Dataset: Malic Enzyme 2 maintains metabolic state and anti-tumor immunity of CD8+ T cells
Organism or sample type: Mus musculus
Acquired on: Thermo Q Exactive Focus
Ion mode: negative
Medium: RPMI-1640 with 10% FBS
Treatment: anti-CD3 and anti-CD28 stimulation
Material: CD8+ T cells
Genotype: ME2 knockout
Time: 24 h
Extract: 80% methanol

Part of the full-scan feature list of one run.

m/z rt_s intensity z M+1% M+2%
309.175 1534 8.1e5 - - -
277.218 1534 3.5e5 - - -
311.296 1534 3.3e5 - - -
425.124 1534 2.1e5 - - -
349.243 1534 1.7e5 - - -
198.966 1534 1.4e5 - - -
253.218 1535 1.0e6 1 22 -
137.028 1535 4.2e5 - - -
338.965 1535 3.0e5 - - -
425.259 1535 2.0e5 - - -
380.256 1535 1.6e5 - - -
248.974 1535 1.5e5 - - -
378.903 1535 1.4e5 - - -
167.984 1536 3.0e5 - - -
134.047 1536 1.4e5 - - -
309.281 1536 1.4e5 - - -
96.978 1537 8.9e5 - - -
397.227 1537 6.0e5 1 16 -
365.268 1537 4.5e5 - - -
441.254 1537 3.0e5 - - -
335.052 1537 2.7e5 - - -
305.180 1537 1.7e5 - - -
289.088 1537 1.5e5 - - -
407.188 1537 1.4e5 - - -
297.280 1537 1.4e5 - - -
166.984 1538 2.2e6 - - -
178.984 1538 1.6e6 - - -
269.249 1538 1.5e6 1 26 -
337.206 1538 1.4e6 1 10 -
370.870 1538 1.2e6 1 23 12
303.201 1538 1.2e6 1 16 -
351.222 1538 9.2e5 - - -
96.970 1538 7.1e5 - - -
353.201 1538 6.5e5 1 20 -
321.211 1538 6.3e5 1 15 -
473.284 1538 6.3e5 1 35 -
337.237 1538 5.8e5 1 23 -
381.233 1538 5.4e5 - - -
379.253 1538 4.8e5 - - -
271.228 1538 4.4e5 - - -
